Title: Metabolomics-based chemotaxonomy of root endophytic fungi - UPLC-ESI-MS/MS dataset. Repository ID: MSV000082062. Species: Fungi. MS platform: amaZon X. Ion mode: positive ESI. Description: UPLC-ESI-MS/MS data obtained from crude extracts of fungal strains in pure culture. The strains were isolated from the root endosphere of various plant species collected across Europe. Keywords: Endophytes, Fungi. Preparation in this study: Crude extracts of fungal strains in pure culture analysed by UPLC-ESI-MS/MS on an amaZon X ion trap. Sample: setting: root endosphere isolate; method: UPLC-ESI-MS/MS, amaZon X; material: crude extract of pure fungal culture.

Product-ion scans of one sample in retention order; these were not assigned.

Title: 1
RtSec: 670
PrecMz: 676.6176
mzs: [218.1711,232.0673,336.1524,337.1285,350.1819,351.1810,354.1839,368.1897,449.2383,450.2264,463.2371,464.2516,465.2207,549.2589,550.3043,551.2366,563.2404,564.2498,565.2753]
intensities: [12,4,65,16,29,10,11,9,15,4,28,7,4,56,17,3,100,38,8]

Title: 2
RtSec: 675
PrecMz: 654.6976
mzs: [186.1394,196.1165,197.1061,200.2298,210.1301,211.1085,214.1331,215.1870,228.1422,229.1510,427.1854,441.2418,442.2323,445.0953,527.2764,528.1680,541.2850,542.2595,626.2943,627.3881]
intensities: [5,75,8,4,100,12,51,4,22,4,10,31,8,4,21,7,43,13,19,4]

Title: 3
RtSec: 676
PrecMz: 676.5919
mzs: [218.0953,232.1312,336.1890,337.1579,350.1825,351.1974,354.1941,368.2024,449.2299,463.2863,464.2530,549.2617,550.2600,563.2690,564.2639,565.2039]
intensities: [4,4,57,11,30,8,7,4,11,27,7,40,13,100,31,5]

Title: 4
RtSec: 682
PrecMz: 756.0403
mzs: [392.9611,400.1900,482.0902,483.1245,495.2571,497.1988,498.1690,501.0895,513.1222,514.2511,515.1125,520.9438,529.1161,535.5851,536.2971,536.9602,538.9128,563.9595,572.8329,594.8423,608.1917,654.0539,654.3079,655.3270,682.2787,709.2113,710.2803,711.2851]
intensities: [14,10,10,55,11,100,40,8,21,10,35,9,15,23,13,17,19,20,12,18,15,24,49,23,9,17,14,38]

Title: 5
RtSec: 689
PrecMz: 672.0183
mzs: [654.3672,655.2975,656.2903]
intensities: [100,42,7]

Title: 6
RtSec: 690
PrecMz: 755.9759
mzs: [228.0415,417.7408,469.1382,481.0128,483.1342,496.2704,497.1596,498.1596,499.0439,501.1737,513.0814,515.0801,516.1473,519.6557,521.1787,539.3031,541.2720,573.7426,579.7428,654.1106,654.3364,655.1785,682.2719,709.3605,710.2874,736.6785,737.5476,746.3074]
intensities: [23,10,16,16,36,12,100,13,22,23,26,10,14,11,10,15,14,12,14,22,57,28,12,17,16,11,16,25]

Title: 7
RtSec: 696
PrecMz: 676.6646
mzs: [218.1293,232.1363,336.1812,337.1542,350.1973,351.1501,354.1823,368.1350,449.2372,450.2623,463.2592,464.2610,549.2700,550.2420,563.2787,564.2374,565.2332]
intensities: [7,5,48,11,33,6,6,4,10,3,25,7,30,9,100,31,8]

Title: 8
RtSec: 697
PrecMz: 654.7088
mzs: [186.0775,196.1394,197.1040,210.1434,211.1665,214.1070,215.1862,228.1479,314.1830,328.1838,427.2537,428.2946,441.2338,442.2553,527.2402,528.2793,541.2922,542.2533,626.2615,627.3755]
intensities: [3,80,7,100,13,50,6,32,5,4,16,4,26,5,22,5,29,16,19,3]

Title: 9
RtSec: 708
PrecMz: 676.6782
mzs: [218.1348,232.1595,336.1714,337.1482,350.1914,351.2014,354.1451,368.1614,449.2723,463.2253,464.2309,549.2726,550.2742,551.3401,563.2535,564.2565,565.2770]
intensities: [6,4,47,12,33,9,10,6,10,27,6,37,13,4,100,30,7]

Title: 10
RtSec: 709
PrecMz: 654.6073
mzs: [186.1519,196.1084,197.1031,200.0477,210.1489,211.1129,214.1157,215.1022,228.1569,229.1128,314.1886,427.2301,441.2243,442.2083,445.1036,458.9594,527.2379,528.0811,541.2817,542.2537,625.5964,626.3132,627.2136]
intensities: [3,94,6,5,100,15,50,5,23,3,9,9,30,7,4,9,20,3,40,20,5,24,4]

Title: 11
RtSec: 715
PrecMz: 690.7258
mzs: [232.2431,250.1271,336.1739,337.0813,350.1566,351.1649,352.1917,354.1382,368.1802,463.2315,464.2804,477.3052,563.2555,564.2963,565.2731,577.2780,578.3042,579.2863]
intensities: [7,3,28,4,59,12,5,4,8,20,8,9,100,28,8,55,21,3]

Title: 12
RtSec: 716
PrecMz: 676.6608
mzs: [218.1043,232.1377,336.1638,337.1418,338.0803,350.1383,351.1376,354.1628,368.1599,449.2672,450.2311,463.2590,464.2522,549.2513,550.2609,551.2343,563.2541,564.2814,565.1504,668.3700,669.3145,670.3189]
intensities: [14,7,61,12,3,35,4,5,8,14,7,30,9,46,13,3,100,40,6,27,14,4]

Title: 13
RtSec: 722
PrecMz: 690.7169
mzs: [232.1083,336.1820,337.1671,350.1743,351.1987,354.1640,368.1612,463.2418,464.2584,477.2736,478.2484,563.2914,564.2562,565.2691,577.2984,578.2986,579.1952]
intensities: [8,31,8,63,19,4,8,25,7,13,3,100,35,4,49,22,4]

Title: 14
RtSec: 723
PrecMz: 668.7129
mzs: [196.1320,200.0077,210.1481,211.0999,214.1212,224.1749,228.0995,229.0908,314.1283,441.2151,442.3175,455.2162,541.2671,542.2684,555.2080,556.2726,640.3022,641.3091]
intensities: [24,3,100,14,18,4,37,3,3,18,7,12,23,15,10,9,12,7]

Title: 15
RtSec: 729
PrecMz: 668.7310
mzs: [196.1662,197.1262,200.2018,210.1331,211.1094,214.1348,224.1963,228.1425,441.2640,455.2276,459.1010,541.2570,542.3079,555.2837,640.1478,640.3300,641.3636]
intensities: [22,3,3,100,10,23,6,32,17,9,6,28,9,7,7,6,6]

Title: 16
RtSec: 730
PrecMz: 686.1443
mzs: [668.3680,669.3387,670.2990]
intensities: [100,36,7]

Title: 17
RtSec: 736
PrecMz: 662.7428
mzs: [218.0954,336.1573,337.1627,354.1553,434.3505,435.1584,449.2058,450.2578,548.2902,549.2529,550.2730,551.2492]
intensities: [6,50,13,6,9,4,19,4,30,100,27,4]

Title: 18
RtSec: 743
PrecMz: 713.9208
mzs: [210.1439,228.1370,640.3598,668.3514,669.3384,670.2559,696.4069,697.2141]
intensities: [13,5,11,100,43,8,25,4]

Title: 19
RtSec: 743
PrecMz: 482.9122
mzs: [189.0657,190.0839,191.0601,191.9946,283.1153,312.3343,315.2092,316.1756,343.1074,343.3053,344.2032,355.2393,356.3018,399.2649,400.3006,401.2764,402.2279,404.4585,407.1245,408.9301,425.4240,463.3038,464.3949,465.3486,466.3332,467.1168,473.4282]
intensities: [37,4,100,8,3,4,8,7,7,9,6,67,16,91,31,19,5,4,4,4,5,9,13,33,35,4,6]

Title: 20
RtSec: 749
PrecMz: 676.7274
mzs: [246.1084,336.1478,350.2156,363.2112,430.2027,431.2584,448.2755,449.2573,450.2263,463.2725,477.2824,544.3409,545.3275,549.2449,562.2932,563.2944,564.2686,577.2318,578.3401,591.2927,592.2831,648.4093]
intensities: [3,11,6,4,3,5,49,17,3,6,7,3,5,7,100,54,8,8,4,12,5,5]

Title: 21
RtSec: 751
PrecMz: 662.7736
mzs: [218.0703,336.1384,337.1719,354.1510,449.2389,450.2050,462.2707,548.2587,549.2610,550.1873,551.2483,576.1948]
intensities: [8,46,18,6,23,11,4,7,100,25,6,4]

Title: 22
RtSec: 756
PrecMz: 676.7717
mzs: [349.2142,362.2009,363.2345,430.3160,448.3132,449.3071,463.2856,464.2309,476.2918,477.2306,478.2892,544.2923,545.3326,546.2677,549.3721,562.3124,563.2698,564.2770,577.2721,578.3563,590.2628,591.2828,592.2205,606.3066,648.3577,649.2811]
intensities: [6,17,6,3,46,8,7,5,60,21,5,22,9,3,4,100,37,5,15,4,88,23,5,4,14,3]

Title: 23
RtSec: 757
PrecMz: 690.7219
mzs: [218.1310,232.1755,233.1227,250.1847,336.1362,337.1049,350.1755,351.1678,354.1678,368.1927,462.2390,463.2386,464.2863,477.2685,563.2473,564.2664,565.1647,566.2703,576.3484,577.2773,578.2532,579.2366,606.2389]
intensities: [4,13,4,4,30,11,77,20,4,10,13,29,9,16,100,39,6,4,10,69,34,5,5]

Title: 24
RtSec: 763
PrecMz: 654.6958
mzs: [196.1051,210.1744,431.3024,445.3146,456.2597,456.8376,457.2384,554.5909,555.2262,556.2301,626.3526]
intensities: [4,5,6,8,37,3,7,6,100,25,8]

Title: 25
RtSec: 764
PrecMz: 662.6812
mzs: [218.0726,236.1581,336.1426,337.1498,354.1551,449.2527,450.2374,462.1328,548.3552,549.2528,550.2372,551.2631,576.2306]
intensities: [5,4,56,14,8,30,8,3,6,100,36,6,4]

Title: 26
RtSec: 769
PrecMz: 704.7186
mzs: [232.1378,250.0646,350.1741,351.1985,364.2214,365.2261,368.1875,476.3500,477.2590,478.2045,577.2989,578.2891,579.2711,590.3176,591.2655,676.3308]
intensities: [5,3,49,15,5,4,8,7,25,9,100,29,5,13,16,3]

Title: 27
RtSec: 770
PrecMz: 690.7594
mzs: [246.1291,363.2203,444.2473,462.2701,463.2646,464.2950,477.2490,478.3212,545.3085,558.2592,576.3124,577.3101,578.2937,591.2708,592.2996,662.3608]
intensities: [3,5,5,51,18,3,9,4,4,4,100,29,5,20,7,6]

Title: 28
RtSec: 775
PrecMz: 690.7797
mzs: [363.2230,462.3020,463.3096,477.2575,558.2927,576.2996,577.3298,578.3300,591.2473,592.2626,662.5335]
intensities: [8,52,17,8,5,100,30,4,19,8,3]

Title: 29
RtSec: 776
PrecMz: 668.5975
mzs: [224.1634,346.1526,445.2468,446.2126,470.2475]
intensities: [12,4,100,25,3]

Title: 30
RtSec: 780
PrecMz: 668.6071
mzs: [224.1685,445.2341,446.2186,470.2121]
intensities: [11,100,20,4]

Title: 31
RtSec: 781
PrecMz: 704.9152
mzs: [210.1692,232.1646,250.0897,350.1602,351.1548,352.2117,364.2229,368.1599,477.2318,478.2482,577.2898,578.2452,579.3005,592.2613]
intensities: [4,10,3,65,21,5,8,13,18,11,100,46,9,12]

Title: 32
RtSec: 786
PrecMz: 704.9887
mzs: [232.0995,350.1672,351.1695,368.1746,369.2424,476.2702,477.3088,478.3039,577.2704,578.2729,579.2759,590.2904,591.3000,592.3106,607.1041,687.4872]
intensities: [7,57,13,12,3,5,24,12,100,48,5,11,6,11,4,3]

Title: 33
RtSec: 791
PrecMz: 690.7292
mzs: [246.1667,363.2466,365.2163,431.2242,444.1960,462.2988,463.2591,464.2443,477.2174,478.2334,545.3786,576.3030,577.3082,578.2351,591.2540,592.2229,662.3781]
intensities: [4,7,4,4,4,57,12,4,8,4,4,100,31,4,23,7,7]

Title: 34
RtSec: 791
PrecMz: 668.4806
mzs: [224.1589,445.2701,446.2361,470.2412]
intensities: [12,100,21,4]

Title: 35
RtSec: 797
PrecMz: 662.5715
mzs: [218.1489,219.1009,236.1825,336.1627,337.1489,354.1742,380.3643,381.3445,449.2505,450.2864,549.2656,550.2427,551.2545]
intensities: [7,3,3,66,17,6,11,6,28,8,100,29,6]

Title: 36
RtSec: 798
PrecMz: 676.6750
mzs: [218.0778,232.0467,336.1838,337.1426,349.1673,350.1457,351.1432,354.1883,368.1954,448.2520,449.2366,450.2650,463.2283,464.2655,465.1942,476.2813,477.1844,544.2922,549.2355,550.2767,562.3207,563.2477,564.2580,565.2293,577.2643,590.2660,591.2009,648.4384]
intensities: [6,3,38,9,4,24,8,5,5,33,20,10,19,9,5,8,3,5,38,9,55,100,27,7,9,6,12,4]

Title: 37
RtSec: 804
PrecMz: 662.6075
mzs: [218.1456,336.1494,337.1227,354.1830,449.2167,450.2499,467.2785,549.2603,550.2540,551.2601]
intensities: [9,65,14,8,29,6,3,100,32,7]

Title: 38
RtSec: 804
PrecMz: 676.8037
mzs: [218.0287,232.1082,336.1562,337.1680,350.1763,351.1458,352.1224,354.2565,368.1945,448.2452,449.2399,463.2696,464.2932,465.2489,476.2080,477.2071,544.3113,549.2767,550.2317,562.3267,563.2723,564.2773,565.2122,577.2453,590.2550,591.1899,648.4137,657.4324]
intensities: [6,9,51,13,28,8,5,4,4,16,16,18,8,4,9,4,5,40,12,38,100,29,8,7,14,6,5,4]

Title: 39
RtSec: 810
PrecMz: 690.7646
mzs: [305.2408,363.2428,431.2931,462.2879,463.2838,464.3157,477.2616,478.2931,545.3392,576.3091,577.3043,578.3145,591.2889,592.2659,662.3516]
intensities: [3,8,3,61,20,3,11,4,3,100,40,8,24,8,5]

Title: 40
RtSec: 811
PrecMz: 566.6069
mzs: [254.1574,341.3168,342.3044,386.2480,387.2398,387.7484,388.2614,388.7396,389.2242,415.1418,507.1865,509.1688]
intensities: [4,79,14,6,100,22,37,16,8,5,9,5]

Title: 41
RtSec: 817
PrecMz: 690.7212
mzs: [363.2051,444.2249,462.2915,463.2927,464.2825,477.2162,558.3062,563.3011,576.2985,577.2688,578.3094,591.2804,592.3018,662.3678]
intensities: [6,4,59,16,3,8,4,3,100,39,7,22,7,7]

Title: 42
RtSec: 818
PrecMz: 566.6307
mzs: [271.9527,294.2763,296.3570,341.2985,342.2447,385.7096,386.2351,387.2320,387.7704,388.2484,388.7479,416.3077,462.5365,469.1683,481.2684,502.1848,507.2138,508.3519,509.2027,520.5594,530.2723,532.3137,548.3158,549.2360,550.4743,551.3313,556.7490,557.3171]
intensities: [6,6,10,61,14,17,5,100,36,40,11,5,7,6,6,5,5,5,5,9,6,7,46,19,65,6,6,12]

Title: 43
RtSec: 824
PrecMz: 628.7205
mzs: [296.3553,297.3424,298.3639,314.3459,315.3017,355.0028,411.2712,592.5609,610.4974,611.4735]
intensities: [100,22,3,96,25,4,9,9,33,14]

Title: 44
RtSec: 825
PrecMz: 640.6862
mzs: [186.1107,196.1078,197.1619,214.1212,215.1479,310.3590,314.1792,342.1901,346.3348,427.2227,428.1964,445.0796,458.2399,459.2614,527.2455,528.2053,597.3269,612.3449,613.2173,620.3587,621.2756,621.5934,622.2793,638.4548]
intensities: [8,100,12,50,8,4,7,5,14,34,7,4,5,6,34,11,29,20,4,6,7,4,7,8]

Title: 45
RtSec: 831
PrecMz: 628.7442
mzs: [197.0655,283.1786,296.3591,297.3569,314.3250,315.3038,352.2784,409.3072,422.7705,456.3531,474.4070,487.1359,528.3415,542.2954,592.2650,592.5154,593.3848,608.4338,609.4441,610.5217,611.5228,612.3976,626.4534]
intensities: [3,3,100,24,83,24,7,7,4,5,5,4,5,5,3,7,3,4,12,43,18,10,4]

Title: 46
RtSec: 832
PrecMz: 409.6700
mzs: [133.1277,147.0993,189.1030,197.0951,217.1100,229.1294,241.1252,243.1135,255.1599,257.1432,267.1501,268.1624,269.1932,270.1239,282.0971,283.1741,284.1526,285.1469,286.1318,297.1751,307.1813,311.2408,321.1578,325.2064,339.2138,340.1923,391.2417,392.2805]
intensities: [10,5,17,4,7,8,4,6,5,5,7,5,9,5,5,23,18,100,26,8,5,5,8,7,31,8,13,8]

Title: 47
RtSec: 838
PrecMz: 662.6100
mzs: [218.0726,336.1377,337.1463,338.1727,354.1426,355.2042,449.2456,450.1706,549.2787,550.2582,551.2466]
intensities: [6,70,20,4,6,3,24,6,100,35,7]

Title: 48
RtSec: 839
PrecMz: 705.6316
mzs: [251.1029,363.2498,364.1381,365.1627,366.1749,477.2758,478.3069,479.2511,480.2734,484.4025,492.2518,591.3093,592.3375,703.5098]
intensities: [4,15,3,16,5,57,15,11,4,3,4,100,26,12]

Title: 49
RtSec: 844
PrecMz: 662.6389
mzs: [218.1031,336.1481,337.1585,354.1870,449.2671,450.2674,542.3367,543.4205,549.2574,550.2148,551.2024]
intensities: [8,56,16,9,31,12,6,4,100,32,10]

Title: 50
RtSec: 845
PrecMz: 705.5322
mzs: [284.1838,296.3342,302.3108,365.1867,407.3427,408.3998,409.4176,476.2583,477.3051,478.2586,479.2196,493.1742,564.4142,565.4489,577.2272,578.2770,590.3082,591.3066,592.2750,593.3624,664.3861,676.5973,686.5923,687.5753,688.3762,688.6164,694.3177,703.4958]
intensities: [9,11,9,12,20,13,22,9,62,29,15,8,10,8,11,8,16,90,31,9,12,14,78,56,13,14,8,100]

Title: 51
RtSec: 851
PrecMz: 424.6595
mzs: [128.1324,296.2790,350.3694,351.4002,360.4128,388.3081,406.3733,407.3839,408.3437]
intensities: [4,5,16,5,6,3,100,36,4]
